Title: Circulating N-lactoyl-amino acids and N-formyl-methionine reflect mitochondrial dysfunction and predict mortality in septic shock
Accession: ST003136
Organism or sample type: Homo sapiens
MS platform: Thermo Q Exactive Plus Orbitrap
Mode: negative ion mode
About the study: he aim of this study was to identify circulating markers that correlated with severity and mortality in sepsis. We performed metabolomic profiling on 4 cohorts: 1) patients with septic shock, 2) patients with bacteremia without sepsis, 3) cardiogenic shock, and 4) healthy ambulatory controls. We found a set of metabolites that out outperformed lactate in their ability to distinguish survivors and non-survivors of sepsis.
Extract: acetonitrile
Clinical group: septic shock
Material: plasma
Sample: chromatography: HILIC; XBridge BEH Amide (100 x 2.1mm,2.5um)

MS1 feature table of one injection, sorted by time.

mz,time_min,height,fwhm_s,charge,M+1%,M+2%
165.013,2.57,1.9e5,11,-,-,-
447.984,2.57,1.7e5,6,-,-,-
172.958,2.57,1.6e5,27,-,-,-
517.283,2.57,1.6e5,7,-,-,-
656.274,2.57,1.5e5,12,1,54,-
421.205,2.57,1.5e5,8,-,-,-
553.320,2.57,1.4e5,11,-,-,-
535.027,2.57,1.4e5,13,-,-,-
699.016,2.57,1.4e5,7,2,72,-
147.030,2.57,1.4e5,18,-,-,-
203.129,2.57,1.3e5,13,-,-,-
448.000,2.57,1.3e5,6,-,-,-
591.355,2.57,1.3e5,13,-,-,-
175.097,2.57,1.3e5,9,-,-,-
327.154,2.57,1.2e5,9,-,-,-
169.087,2.57,1.2e5,13,-,-,-
589.338,2.57,1.2e5,11,-,-,-
395.208,2.57,1.2e5,13,-,-,-
100.787,2.57,1.2e5,5,-,-,-
341.124,2.57,1.1e5,9,-,-,-
202.109,2.57,1.1e5,18,-,-,-
213.086,2.57,1.1e5,8,-,-,-
462.323,2.57,1.1e5,9,-,-,-
230.049,2.57,1.1e5,11,-,-,-
509.312,2.57,1.1e5,9,-,-,-
916.686,2.57,1.0e5,11,-,-,-
379.022,2.57,9.3e4,6,-,-,-
150.002,2.57,9.1e4,15,-,-,-
363.165,2.57,9.0e4,11,-,-,-
128.005,2.57,8.9e4,13,-,-,-
144.057,2.57,8.3e4,9,-,-,-
460.307,2.57,8.0e4,15,-,-,-
555.176,2.57,8.0e4,9,-,-,-
118.927,2.57,7.1e4,11,-,-,-
129.046,2.57,7.1e4,15,-,-,-
80.262,2.57,6.8e4,13,-,-,-
112.022,2.57,6.7e4,9,-,-,-
234.059,2.57,6.6e4,15,-,-,-
116.035,2.57,6.5e4,8,-,-,-
275.104,2.57,6.5e4,24,-,-,-
